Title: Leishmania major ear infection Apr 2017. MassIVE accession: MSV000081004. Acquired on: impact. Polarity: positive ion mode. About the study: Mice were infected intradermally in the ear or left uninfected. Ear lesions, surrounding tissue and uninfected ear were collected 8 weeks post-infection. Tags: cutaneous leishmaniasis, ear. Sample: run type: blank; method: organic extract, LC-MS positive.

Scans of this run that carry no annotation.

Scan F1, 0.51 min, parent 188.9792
(174.9817, 11)
(171.0009, 7)
(169.0186, 6)
(158.9930, 8)
(154.9705, 6)
(138.9961, 6)
(131.9778, 11)
(124.9884, 7)
(121.9690, 7)
(120.9870, 11)
(119.9534, 6)
(116.0085, 6)
(113.9699, 11)
(111.0280, 6)
(102.9757, 6)
(101.1165, 6)
(95.0926, 5)
(90.9555, 7)
(85.0328, 6)
(84.9668, 100)
(79.0312, 8)
(74.9595, 7)

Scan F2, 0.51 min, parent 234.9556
(234.9533, 100)
(223.0472, 7)
(216.9380, 14)
(212.9045, 7)
(205.9518, 6)
(204.9523, 6)
(203.9446, 11)
(200.9313, 7)
(198.9363, 21)
(194.9583, 6)
(192.9693, 5)
(184.9799, 9)
(183.9352, 12)
(177.0179, 11)
(170.9264, 7)
(169.9335, 10)
(156.9530, 11)
(152.9922, 6)
(127.9577, 7)
(119.0077, 12)
(84.9660, 45)
(74.9456, 6)

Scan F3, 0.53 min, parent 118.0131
(113.0075, 23)
(106.0003, 6)
(104.0015, 100)
(96.9999, 12)
(96.9803, 7)
(94.9977, 22)
(85.9924, 13)
(78.9925, 7)
(76.9895, 15)

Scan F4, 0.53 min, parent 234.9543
(234.9530, 100)
(216.9393, 27)
(212.9159, 8)
(205.9502, 8)
(204.9496, 19)
(203.9394, 10)
(202.9526, 5)
(198.9384, 12)
(192.9682, 9)
(188.9807, 7)
(186.9404, 21)
(186.9201, 7)
(183.9149, 7)
(181.9354, 6)
(173.0046, 7)
(170.9688, 14)
(169.9358, 17)
(160.9462, 6)
(142.9411, 8)
(125.0008, 5)
(84.9668, 7)
(84.9574, 6)

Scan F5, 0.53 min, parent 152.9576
(152.9577, 100)
(142.9884, 9)
(136.0827, 8)
(134.9482, 75)
(134.8883, 8)
(130.0536, 10)
(128.9955, 12)
(127.0068, 10)
(125.0216, 11)
(125.0060, 12)
(116.9396, 45)
(106.9987, 6)
(106.0154, 11)
(105.0513, 7)
(105.0072, 8)
(103.9992, 10)
(102.0297, 7)
(99.0283, 10)
(97.0134, 47)
(94.9951, 7)
(87.0000, 7)
(79.0052, 42)

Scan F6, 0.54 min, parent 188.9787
(170.9687, 5)
(168.0127, 5)
(162.0730, 7)
(159.9756, 5)
(158.9806, 5)
(136.9586, 12)
(125.9914, 7)
(125.0084, 5)
(122.9655, 4)
(120.9875, 12)
(120.0924, 7)
(120.0666, 4)
(104.9682, 6)
(104.0028, 4)
(102.9756, 29)
(97.9737, 6)
(94.0738, 5)
(91.0620, 4)
(85.0967, 4)
(85.0225, 5)
(84.9673, 100)
(77.9517, 5)

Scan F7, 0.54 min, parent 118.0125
(115.0135, 11)
(113.0090, 12)
(104.9991, 8)
(104.0019, 100)
(96.9951, 4)
(94.9995, 17)
(90.9552, 3)
(88.0305, 4)
(85.9918, 4)
(75.0336, 3)

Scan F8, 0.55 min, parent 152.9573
(152.9579, 100)
(143.0016, 14)
(137.0860, 8)
(134.9462, 51)
(125.0104, 11)
(124.9786, 8)
(122.0272, 11)
(119.0234, 10)
(116.9385, 31)
(115.0023, 13)
(113.0044, 11)
(112.0481, 10)
(110.0645, 9)
(106.9970, 9)
(104.0027, 9)
(100.9482, 11)
(97.0153, 31)
(93.0390, 12)
(92.0020, 13)
(87.9647, 9)
(84.0163, 9)
(79.0638, 20)

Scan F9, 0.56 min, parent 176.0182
(170.9712, 52)
(168.9899, 27)
(168.9673, 23)
(158.9742, 33)
(156.9672, 30)
(154.0078, 16)
(152.9594, 36)
(144.9211, 14)
(138.9622, 22)
(135.9532, 20)
(125.0060, 56)
(116.0763, 16)
(108.9627, 14)
(106.9956, 22)
(105.0096, 17)
(102.9803, 13)
(97.0124, 22)
(95.0138, 12)
(84.9678, 100)
(81.0191, 12)
(79.0037, 26)
(74.9822, 14)

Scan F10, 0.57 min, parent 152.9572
(152.9587, 97)
(142.9860, 4)
(140.9977, 9)
(136.9476, 11)
(134.9476, 100)
(134.9250, 10)
(124.0380, 14)
(119.0222, 14)
(116.9334, 17)
(110.0770, 10)
(108.9959, 15)
(108.9693, 10)
(106.9990, 21)
(104.0046, 24)
(103.9837, 11)
(97.0398, 17)
(97.0137, 41)
(93.0645, 8)
(93.0280, 10)
(88.9998, 12)
(81.0767, 7)
(79.0023, 28)

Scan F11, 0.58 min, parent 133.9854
(133.9867, 100)
(124.9798, 16)
(123.0024, 3)
(116.9129, 4)
(115.9740, 6)
(115.0193, 4)
(114.0061, 5)
(113.0069, 3)
(111.0166, 3)
(107.9970, 4)
(106.9701, 3)
(106.0804, 3)
(105.0114, 3)
(104.0025, 14)
(102.0139, 3)
(97.9664, 4)
(97.0133, 4)
(96.9992, 6)
(95.0001, 7)
(90.9558, 4)
(88.9599, 7)
(76.9925, 5)

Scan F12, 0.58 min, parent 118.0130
(113.0078, 23)
(105.9988, 5)
(105.0056, 6)
(104.0020, 100)
(97.9992, 5)
(97.0361, 7)
(97.0014, 15)
(94.9991, 22)
(85.9768, 5)
(84.9704, 4)
(76.9880, 10)
(75.0626, 4)

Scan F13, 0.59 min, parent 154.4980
(152.9596, 20)
(150.0118, 6)
(142.9897, 100)
(140.8966, 9)
(138.9669, 7)
(136.9426, 7)
(134.9485, 12)
(133.9844, 40)
(128.9648, 8)
(128.0276, 11)
(124.9804, 10)
(118.9474, 4)
(117.9417, 6)
(115.9724, 7)
(114.0590, 6)
(111.0275, 7)
(109.0770, 9)
(104.0018, 20)
(97.0128, 6)
(94.9978, 10)
(91.9574, 8)
(82.0056, 10)

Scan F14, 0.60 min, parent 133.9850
(133.9851, 100)
(128.9982, 3)
(124.9800, 28)
(124.9222, 3)
(124.0167, 3)
(116.9393, 9)
(115.9768, 8)
(115.0352, 5)
(107.0933, 3)
(106.9969, 4)
(106.9700, 10)
(104.9117, 3)
(104.0020, 25)
(99.0229, 4)
(97.0029, 11)
(88.9545, 3)
(81.0075, 3)
(80.0210, 3)
(79.0051, 11)
(78.9909, 3)
(76.9881, 3)
(76.9771, 3)

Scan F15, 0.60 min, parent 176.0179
(172.9793, 14)
(158.9723, 26)
(156.9669, 51)
(152.9551, 17)
(142.9898, 12)
(135.9490, 12)
(135.0007, 20)
(134.9503, 24)
(121.0374, 12)
(120.9893, 17)
(108.9622, 12)
(106.9954, 11)
(100.9968, 11)
(97.0142, 25)
(97.0008, 24)
(95.0167, 11)
(92.9576, 11)
(90.8763, 10)
(88.9534, 17)
(87.9993, 10)
(84.9677, 100)
(79.0054, 19)

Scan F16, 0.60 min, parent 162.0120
(151.9946, 10)
(146.9968, 9)
(143.9891, 19)
(142.9905, 100)
(142.9643, 16)
(134.9801, 9)
(134.0694, 8)
(133.9828, 54)
(133.1102, 7)
(131.9809, 7)
(126.9431, 7)
(124.9811, 17)
(121.9984, 7)
(116.9790, 14)
(115.9733, 22)
(115.0777, 7)
(113.0076, 14)
(103.9991, 11)
(97.0173, 6)
(97.0001, 16)
(95.9953, 8)
(84.9712, 19)

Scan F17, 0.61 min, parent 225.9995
(219.0392, 13)
(212.9433, 15)
(198.9591, 14)
(188.9799, 22)
(185.9727, 14)
(185.9046, 14)
(184.9753, 100)
(182.0090, 14)
(178.9256, 14)
(174.9900, 96)
(172.9556, 13)
(170.9693, 18)
(167.0245, 16)
(166.9617, 16)
(152.9412, 12)
(140.9894, 17)
(134.9458, 25)
(133.0184, 13)
(118.9518, 21)
(102.9765, 21)
(97.9822, 12)
(84.9672, 19)

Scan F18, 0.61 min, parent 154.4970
(142.9896, 100)
(141.0158, 5)
(140.9910, 4)
(135.9988, 4)
(134.9464, 14)
(133.9854, 44)
(133.0226, 7)
(128.0621, 5)
(124.9795, 22)
(117.0094, 5)
(115.9768, 9)
(115.0197, 4)
(106.9724, 8)
(104.0022, 29)
(103.9682, 6)
(97.0023, 10)
(94.9966, 5)
(94.0713, 4)
(90.0211, 6)
(89.9456, 7)
(85.9930, 6)
(85.9529, 5)

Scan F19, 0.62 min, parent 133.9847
(133.9860, 100)
(125.9995, 6)
(125.0080, 4)
(124.9797, 24)
(124.9273, 5)
(123.0191, 6)
(116.9368, 10)
(115.9785, 9)
(107.0103, 5)
(106.9713, 7)
(104.0010, 8)
(97.0139, 8)
(94.9976, 5)
(92.9551, 3)
(91.0579, 3)
(90.9496, 4)
(89.0016, 3)
(85.9942, 4)
(80.0207, 4)
(79.0078, 4)
(76.9861, 3)
(75.0525, 5)

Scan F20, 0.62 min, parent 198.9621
(192.9893, 12)
(188.9752, 11)
(176.9861, 46)
(175.9760, 16)
(174.9773, 100)
(170.9680, 14)
(168.9337, 9)
(162.9405, 11)
(158.9760, 19)
(156.9655, 28)
(152.9558, 31)
(140.9811, 11)
(140.9617, 16)
(134.9527, 18)
(124.9793, 11)
(120.9847, 9)
(116.9393, 15)
(114.9810, 9)
(102.9784, 16)
(90.9557, 19)
(84.9666, 15)
(83.0982, 10)

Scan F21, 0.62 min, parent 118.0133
(113.0078, 8)
(108.9466, 3)
(104.0028, 100)
(103.9099, 3)
(97.0025, 33)
(95.9920, 4)
(94.9991, 34)
(89.9484, 3)
(88.0309, 5)
(85.9932, 9)
(78.9922, 11)
(76.9886, 10)
(74.9841, 5)

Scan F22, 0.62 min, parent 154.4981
(152.9955, 7)
(152.9618, 10)
(151.9955, 7)
(144.9998, 6)
(143.9916, 8)
(142.9903, 100)
(135.9452, 7)
(134.9470, 7)
(134.0846, 7)
(133.9868, 67)
(125.9897, 4)
(124.9838, 12)
(118.9281, 6)
(116.9356, 5)
(115.0109, 6)
(104.0043, 13)
(97.0060, 5)
(88.0006, 7)
(85.0708, 8)
(83.0555, 6)
(82.0213, 7)
(78.9832, 6)

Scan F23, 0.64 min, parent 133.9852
(133.9854, 100)
(125.9821, 6)
(125.0122, 4)
(124.9804, 32)
(122.0021, 4)
(116.9384, 4)
(115.9804, 10)
(114.9608, 3)
(113.0079, 8)
(108.0067, 5)
(107.0024, 7)
(106.9688, 9)
(104.0012, 19)
(97.0163, 14)
(94.9970, 4)
(91.0591, 4)
(90.9538, 3)
(88.9592, 9)
(87.1064, 4)
(86.9997, 4)
(82.0097, 3)
(78.9924, 11)

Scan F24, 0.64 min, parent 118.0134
(114.0064, 5)
(113.0069, 7)
(105.0532, 3)
(104.0026, 100)
(102.0547, 5)
(98.0010, 4)
(97.0023, 14)
(95.0207, 4)
(94.9984, 29)
(93.9426, 4)
(90.9565, 2)
(85.9929, 6)
(78.9913, 2)
(76.9872, 13)

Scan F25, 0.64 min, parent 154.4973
(152.9580, 7)
(150.0114, 4)
(142.9897, 100)
(141.0584, 6)
(140.0216, 6)
(137.0468, 7)
(135.9380, 3)
(134.9227, 2)
(134.1783, 9)
(134.0443, 6)
(133.9851, 99)
(124.9768, 14)
(116.9380, 6)
(105.0306, 6)
(104.0029, 34)
(97.0130, 4)
(97.0020, 3)
(95.0032, 5)
(87.0022, 4)
(81.0487, 4)
(79.0627, 3)
(75.0345, 3)

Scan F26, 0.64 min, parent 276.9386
(271.9628, 11)
(266.9591, 12)
(255.8461, 8)
(252.9610, 13)
(248.9582, 8)
(238.9669, 8)
(238.9219, 8)
(234.9563, 100)
(230.9335, 9)
(216.9417, 15)
(213.9159, 8)
(212.9274, 9)
(198.9643, 11)
(195.9158, 9)
(194.9518, 14)
(188.9775, 22)
(178.9525, 8)
(170.9676, 18)
(168.9319, 9)
(163.0170, 12)
(109.0053, 8)
(84.9674, 35)

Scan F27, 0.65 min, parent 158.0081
(152.9577, 5)
(151.9977, 8)
(143.9882, 5)
(142.9902, 100)
(134.9840, 2)
(134.9490, 5)
(134.1171, 3)
(133.9854, 59)
(125.9757, 3)
(125.0096, 5)
(124.9807, 6)
(116.9788, 2)
(115.9739, 5)
(113.9689, 4)
(111.9752, 2)
(106.9996, 4)
(106.9703, 4)
(104.0033, 8)
(97.0127, 12)
(94.9972, 3)
(88.9615, 3)
(79.0057, 6)

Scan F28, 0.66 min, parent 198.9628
(194.9957, 31)
(192.9890, 7)
(188.9756, 22)
(176.9834, 20)
(176.0197, 9)
(174.9783, 100)
(158.9743, 12)
(156.9679, 20)
(152.9573, 9)
(138.9533, 10)
(134.9478, 9)
(132.9854, 7)
(125.0067, 7)
(120.8995, 10)
(116.9790, 11)
(102.9764, 16)
(100.1179, 8)
(97.0145, 10)
(88.9583, 7)
(84.9679, 19)
(83.0906, 10)
(75.0495, 8)

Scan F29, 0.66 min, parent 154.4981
(152.9589, 8)
(149.9863, 5)
(142.9901, 100)
(142.0098, 5)
(136.9480, 12)
(135.0011, 7)
(134.1636, 6)
(134.0895, 8)
(133.9853, 65)
(125.9790, 6)
(125.0089, 5)
(124.9779, 30)
(116.9909, 5)
(107.9840, 6)
(107.0095, 5)
(106.9710, 6)
(104.0024, 33)
(99.0108, 6)
(97.0144, 12)
(97.0034, 8)
(95.0145, 5)
(94.9968, 4)

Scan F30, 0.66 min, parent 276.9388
(268.8977, 6)
(266.9578, 7)
(252.9662, 52)
(248.9506, 5)
(248.9292, 6)
(237.9536, 6)
(236.9471, 12)
(235.9534, 21)
(234.9527, 100)
(230.9468, 11)
(216.9695, 9)
(216.9446, 7)
(208.9666, 6)
(208.1422, 5)
(198.9615, 7)
(188.9805, 8)
(174.9996, 6)
(170.9694, 9)
(152.9620, 5)
(134.9484, 16)
(84.9680, 26)
(79.0624, 10)

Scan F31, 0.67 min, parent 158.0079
(152.9582, 10)
(151.9986, 4)
(144.9916, 3)
(143.9888, 12)
(142.9909, 100)
(135.9846, 4)
(134.9865, 4)
(134.9488, 9)
(133.9849, 73)
(125.0085, 4)
(124.9807, 15)
(116.9831, 4)
(116.9380, 3)
(116.0007, 2)
(115.9746, 5)
(106.9991, 6)
(106.9713, 7)
(104.0034, 15)
(97.9614, 2)
(97.0146, 16)
(90.9536, 4)
(79.0056, 17)

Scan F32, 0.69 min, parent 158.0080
(152.9581, 5)
(143.9921, 9)
(142.9907, 100)
(134.9876, 4)
(134.9462, 6)
(134.1632, 3)
(133.9851, 59)
(125.0103, 7)
(124.9809, 18)
(116.9407, 3)
(115.9756, 8)
(107.0008, 5)
(106.9678, 3)
(104.0032, 14)
(97.0134, 11)
(94.9970, 2)
(84.9671, 3)
(79.0040, 11)

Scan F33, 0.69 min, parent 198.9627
(195.9501, 10)
(194.9966, 22)
(192.9937, 20)
(188.9774, 11)
(179.9950, 7)
(176.9854, 41)
(175.9763, 9)
(174.9811, 100)
(158.9739, 12)
(156.9699, 22)
(152.9568, 17)
(140.9631, 8)
(139.9700, 14)
(138.9703, 22)
(138.0952, 7)
(132.0039, 9)
(128.9561, 10)
(114.9779, 7)
(97.0185, 7)
(97.0014, 8)
(84.9670, 41)
(82.0759, 8)

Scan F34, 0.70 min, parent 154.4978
(152.9945, 8)
(152.9542, 12)
(143.0318, 8)
(142.9903, 100)
(140.9796, 7)
(136.9434, 20)
(135.9485, 6)
(133.9862, 51)
(128.0206, 6)
(126.1000, 9)
(124.9803, 30)
(115.9717, 7)
(106.9669, 11)
(105.0001, 8)
(104.0045, 20)
(97.0129, 6)
(95.0036, 6)
(94.9914, 8)
(88.9604, 6)
(79.0042, 7)
(76.9861, 8)
(74.9459, 7)

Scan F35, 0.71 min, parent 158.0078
(152.9570, 8)
(143.9895, 9)
(142.9901, 100)
(134.9847, 5)
(133.9858, 51)
(133.9532, 2)
(125.0110, 5)
(124.9799, 20)
(116.9387, 2)
(115.9736, 7)
(113.9678, 3)
(106.9981, 7)
(106.9686, 6)
(105.0045, 3)
(104.0017, 14)
(97.9750, 3)
(97.0134, 9)
(94.9987, 6)
(94.8916, 2)
(79.0038, 7)
(78.9923, 3)

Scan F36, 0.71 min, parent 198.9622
(194.9965, 13)
(193.9853, 17)
(192.9830, 19)
(188.9789, 21)
(176.9839, 26)
(175.9764, 15)
(174.9772, 100)
(156.9692, 14)
(152.9598, 23)
(152.1113, 8)
(140.9612, 9)
(138.9698, 12)
(138.9471, 10)
(134.9456, 25)
(133.9454, 8)
(114.9814, 7)
(104.0548, 8)
(102.9741, 11)
(99.0205, 9)
(97.0026, 11)
(88.9614, 7)
(84.9665, 36)

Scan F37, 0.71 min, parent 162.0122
(156.8951, 6)
(154.9623, 5)
(152.9566, 15)
(151.9999, 9)
(143.9838, 7)
(142.9910, 100)
(142.9647, 6)
(137.0555, 10)
(133.9848, 74)
(125.0060, 9)
(124.9818, 9)
(120.9893, 8)
(116.9813, 5)
(116.0076, 8)
(115.9742, 9)
(112.9762, 6)
(104.0026, 19)
(103.0213, 9)
(96.9984, 5)
(84.9675, 50)
(79.0637, 5)
(79.0034, 7)

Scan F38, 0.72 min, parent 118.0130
(115.0127, 8)
(114.0013, 6)
(113.0081, 8)
(104.0536, 3)
(104.0030, 100)
(99.0035, 7)
(98.0367, 11)
(97.0048, 19)
(95.9949, 5)
(95.9609, 6)
(94.9972, 57)
(90.9556, 6)
(89.9405, 5)
(88.0300, 8)
(85.9890, 7)

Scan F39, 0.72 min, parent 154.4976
(152.9901, 4)
(147.0044, 5)
(146.9696, 4)
(142.9910, 100)
(142.9097, 5)
(137.1722, 4)
(135.9469, 5)
(134.9465, 11)
(134.1286, 4)
(133.9872, 50)
(127.9716, 5)
(127.0213, 5)
(125.9980, 4)
(124.9762, 5)
(113.0069, 5)
(111.0409, 5)
(106.9737, 4)
(104.9971, 6)
(104.0048, 4)
(97.0026, 13)
(90.9544, 7)
(78.9934, 7)

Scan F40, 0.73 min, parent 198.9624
(194.9980, 16)
(192.9855, 16)
(188.9788, 20)
(176.9839, 17)
(175.9750, 7)
(174.9809, 100)
(170.9687, 9)
(158.9754, 13)
(156.9714, 9)
(155.9858, 6)
(155.0046, 5)
(152.9568, 10)
(148.9800, 5)
(138.9716, 9)
(138.9285, 5)
(134.9446, 5)
(116.9849, 7)
(113.9906, 5)
(104.9646, 10)
(102.9793, 6)
(84.9677, 36)
(82.0219, 5)

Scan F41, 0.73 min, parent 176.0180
(170.9655, 38)
(160.0510, 13)
(158.9700, 26)
(156.9674, 79)
(152.9574, 32)
(150.0208, 14)
(145.9904, 15)
(142.9903, 30)
(140.9659, 22)
(138.9590, 23)
(134.9473, 13)
(133.0618, 13)
(131.9812, 13)
(131.9521, 15)
(125.0105, 22)
(120.9584, 18)
(106.9967, 39)
(106.0009, 15)
(102.9761, 26)
(97.0133, 39)
(84.9669, 100)
(79.0074, 20)

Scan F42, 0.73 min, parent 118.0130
(115.0012, 5)
(113.0079, 19)
(105.0001, 13)
(104.1008, 5)
(104.0027, 100)
(97.0018, 16)
(94.9976, 24)
(91.0575, 4)
(90.9541, 4)
(82.0777, 4)
(81.9706, 7)
(78.9917, 4)

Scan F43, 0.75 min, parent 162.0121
(152.9557, 4)
(148.0255, 4)
(147.0022, 7)
(143.9918, 6)
(142.9887, 100)
(134.9483, 21)
(134.0227, 5)
(133.9867, 51)
(124.9868, 5)
(116.9380, 4)
(115.9702, 5)
(106.9675, 4)
(104.0042, 32)
(101.9538, 4)
(99.9750, 4)
(97.9674, 5)
(97.0130, 8)
(90.9563, 9)
(90.9434, 4)
(85.9824, 4)
(84.9664, 27)
(74.9604, 4)

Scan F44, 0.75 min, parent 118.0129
(115.0080, 4)
(110.9960, 5)
(105.0012, 4)
(104.0027, 100)
(97.0021, 14)
(95.0499, 5)
(94.9986, 38)
(85.9941, 7)
(85.0016, 3)
(81.9869, 5)
(79.0045, 5)
(78.9763, 3)
(76.9890, 6)

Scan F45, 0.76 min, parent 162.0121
(154.9641, 7)
(152.9567, 9)
(143.9833, 7)
(142.9893, 100)
(141.0135, 8)
(134.9469, 7)
(133.9862, 63)
(133.9603, 5)
(132.9767, 5)
(124.9799, 8)
(116.9742, 6)
(115.9778, 7)
(115.9517, 5)
(114.9681, 5)
(104.0027, 26)
(102.9744, 11)
(96.9998, 9)
(90.9543, 13)
(88.9552, 5)
(84.9673, 31)
(78.9915, 7)
(75.9531, 5)

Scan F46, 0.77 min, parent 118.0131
(113.0069, 15)
(104.0025, 100)
(103.9777, 4)
(99.0063, 5)
(97.0024, 16)
(95.1189, 4)
(94.9985, 20)
(85.9934, 12)
(78.9919, 9)

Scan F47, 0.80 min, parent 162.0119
(151.9909, 5)
(144.0521, 5)
(142.9895, 100)
(133.9872, 49)
(131.9826, 6)
(127.9740, 4)
(124.9808, 6)
(120.9741, 4)
(117.0633, 5)
(117.0137, 5)
(116.9763, 11)
(116.9358, 11)
(116.0555, 7)
(116.0050, 4)
(115.9759, 19)
(106.9700, 13)
(104.0043, 19)
(102.9783, 5)
(102.9571, 10)
(96.0041, 8)
(84.9692, 14)
(78.9849, 5)

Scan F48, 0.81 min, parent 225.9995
(223.9184, 10)
(212.9947, 10)
(207.9880, 10)
(204.9495, 17)
(198.9602, 12)
(193.0025, 16)
(184.9733, 64)
(175.9910, 17)
(174.9893, 100)
(172.9664, 15)
(170.9683, 10)
(162.0124, 11)
(156.9805, 32)
(152.9544, 13)
(136.9485, 10)
(131.0043, 10)
(128.9499, 16)
(123.9837, 11)
(120.9590, 10)
(93.0389, 11)
(90.9557, 11)
(84.9666, 25)

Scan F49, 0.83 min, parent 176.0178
(170.9635, 21)
(164.9861, 13)
(158.9677, 33)
(156.9787, 36)
(152.9548, 25)
(148.9713, 8)
(148.0222, 13)
(142.0743, 13)
(140.9659, 14)
(138.9607, 11)
(135.9527, 9)
(133.9858, 25)
(130.0573, 14)
(126.0130, 12)
(125.0101, 29)
(116.9826, 34)
(116.9374, 8)
(104.0013, 9)
(102.9752, 9)
(100.9987, 9)
(84.9672, 100)
(79.0618, 10)

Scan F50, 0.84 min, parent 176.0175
(170.9679, 23)
(167.0500, 13)
(158.9759, 52)
(158.9573, 41)
(157.9688, 23)
(156.9687, 73)
(153.0022, 13)
(152.9591, 46)
(144.9875, 14)
(138.9597, 27)
(134.9929, 13)
(134.9493, 15)
(131.0051, 23)
(125.0085, 21)
(124.9818, 18)
(119.0813, 14)
(116.9726, 13)
(106.9979, 20)
(102.9767, 34)
(97.0142, 65)
(88.9609, 16)
(84.9671, 100)

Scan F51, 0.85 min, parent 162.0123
(153.9566, 9)
(151.9938, 14)
(145.9604, 11)
(144.9993, 10)
(142.9923, 100)
(134.9484, 22)
(134.0151, 16)
(133.9832, 57)
(133.9618, 12)
(124.9772, 10)
(120.9811, 7)
(116.9799, 14)
(116.9356, 11)
(115.9727, 10)
(115.0118, 5)
(104.0030, 29)
(102.9734, 17)
(102.9502, 8)
(97.0026, 11)
(91.0575, 9)
(84.9651, 48)
(78.9948, 11)

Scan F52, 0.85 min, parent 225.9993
(219.0555, 13)
(206.9974, 14)
(203.9376, 10)
(200.9304, 16)
(193.0043, 11)
(184.9728, 77)
(181.0048, 10)
(174.9912, 100)
(172.9655, 10)
(159.0860, 11)
(156.9739, 15)
(156.9341, 13)
(153.0093, 10)
(150.9884, 16)
(134.9442, 10)
(126.9701, 11)
(120.9869, 10)
(116.9348, 13)
(113.9660, 10)
(97.9741, 27)
(84.9676, 16)
(83.0914, 10)

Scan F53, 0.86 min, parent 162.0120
(156.9684, 3)
(151.9976, 8)
(150.9679, 4)
(147.0070, 4)
(143.9898, 15)
(142.9902, 100)
(133.9828, 24)
(131.9760, 5)
(124.9934, 9)
(122.9999, 6)
(119.0017, 7)
(118.9501, 4)
(116.9789, 4)
(113.9697, 5)
(102.9741, 4)
(99.0185, 6)
(98.9936, 9)
(97.9671, 6)
(90.9565, 3)
(84.9701, 12)
(81.9841, 5)

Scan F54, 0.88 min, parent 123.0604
(123.0615, 71)
(120.9721, 10)
(115.9695, 17)
(115.0098, 10)
(108.8582, 28)
(103.9994, 8)
(96.9965, 13)
(96.0520, 14)
(95.0577, 7)
(84.9674, 10)
(80.0568, 100)
(78.0410, 12)

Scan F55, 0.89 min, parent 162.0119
(154.9642, 6)
(151.9865, 5)
(146.9827, 6)
(146.0741, 5)
(142.9914, 100)
(137.9747, 5)
(133.9864, 32)
(122.0176, 5)
(119.0550, 5)
(115.9763, 4)
(111.0506, 4)
(106.0735, 7)
(104.0020, 9)
(102.9776, 6)
(100.9517, 5)
(98.9943, 5)
(97.0003, 6)
(94.9984, 14)
(90.9563, 6)
(84.9704, 17)
(84.9546, 10)
(79.0046, 9)

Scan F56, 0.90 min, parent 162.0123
(152.9633, 12)
(151.9931, 9)
(144.9868, 8)
(143.9939, 22)
(142.9886, 100)
(134.9463, 14)
(134.1595, 8)
(133.9848, 45)
(133.8821, 12)
(133.0172, 11)
(124.9777, 11)
(116.9797, 9)
(114.9637, 8)
(110.9838, 14)
(104.0010, 29)
(102.9746, 8)
(97.0075, 11)
(90.9531, 10)
(89.9480, 8)
(84.9651, 23)
(83.9810, 10)
(79.0041, 8)

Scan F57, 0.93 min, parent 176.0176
(170.9708, 21)
(158.9714, 21)
(156.9684, 45)
(152.9559, 16)
(150.9519, 6)
(148.0264, 6)
(144.9875, 12)
(144.0007, 10)
(143.9766, 7)
(138.9644, 23)
(135.9994, 14)
(134.9493, 10)
(125.0060, 30)
(120.9848, 12)
(110.0381, 6)
(106.9972, 21)
(103.0411, 7)
(97.0127, 18)
(97.0025, 20)
(95.0194, 11)
(88.9625, 17)
(84.9675, 100)

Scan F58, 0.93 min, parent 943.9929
(943.9948, 100)
(846.6343, 11)
(819.5638, 11)
(807.6312, 8)
(793.3287, 15)
(780.6519, 8)
(774.1634, 10)
(773.6306, 9)
(740.6583, 21)
(730.6462, 17)
(718.0099, 16)
(717.2999, 8)
(682.6365, 15)
(663.7258, 12)
(660.6954, 10)
(640.0056, 9)
(616.9915, 14)
(604.0298, 11)
(601.7323, 8)
(568.7097, 13)
(507.5013, 12)
(160.9853, 13)

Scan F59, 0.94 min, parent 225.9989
(202.9800, 11)
(189.9738, 9)
(184.9757, 35)
(176.9885, 9)
(174.9865, 100)
(166.9614, 7)
(160.9203, 7)
(152.9632, 9)
(148.0234, 11)
(133.1035, 8)
(127.9777, 8)
(127.0426, 8)
(117.9513, 10)
(116.9826, 21)
(113.9705, 8)
(110.9814, 9)
(108.9634, 9)
(93.9616, 8)
(91.9647, 8)
(89.9514, 12)
(88.9637, 16)
(84.9667, 27)

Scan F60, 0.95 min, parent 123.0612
(123.0586, 54)
(115.9756, 12)
(111.9898, 7)
(108.0205, 8)
(107.0255, 9)
(105.0767, 11)
(104.0034, 10)
(103.9736, 6)
(99.0113, 7)
(97.0132, 6)
(96.0531, 18)
(94.9949, 25)
(88.0296, 7)
(87.9605, 11)
(87.0024, 10)
(86.9669, 8)
(84.9631, 6)
(80.0556, 100)
(79.0477, 16)
(79.0013, 7)
(78.0422, 45)
(76.9888, 11)

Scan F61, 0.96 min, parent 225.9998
(225.9987, 7)
(216.9618, 8)
(204.9531, 8)
(198.9579, 6)
(184.9762, 32)
(174.9886, 100)
(174.9475, 8)
(167.9208, 11)
(163.9418, 8)
(159.9676, 7)
(156.9808, 24)
(148.9653, 7)
(138.9678, 13)
(135.9519, 10)
(134.9473, 9)
(120.9543, 18)
(119.9655, 7)
(116.9828, 11)
(113.9693, 14)
(98.9773, 6)
(97.0012, 7)
(90.9520, 7)

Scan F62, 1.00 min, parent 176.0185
(158.9691, 54)
(156.9794, 100)
(153.0113, 17)
(140.9605, 26)
(138.9951, 18)
(138.9713, 18)
(138.9525, 22)
(137.9692, 19)
(137.0044, 21)
(134.9360, 16)
(127.0485, 26)
(127.0060, 19)
(125.0082, 60)
(120.9850, 34)
(116.9900, 24)
(114.9602, 24)
(97.0119, 52)
(92.0551, 24)
(89.0001, 33)
(88.9579, 68)
(85.0395, 24)
(84.9678, 78)

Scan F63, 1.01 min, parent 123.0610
(123.0618, 100)
(115.0119, 9)
(104.0057, 28)
(97.0568, 42)
(97.0044, 26)
(96.0481, 13)
(94.9954, 7)
(86.9986, 9)
(80.0568, 69)
(79.0495, 19)
(79.0039, 13)
(78.0449, 14)
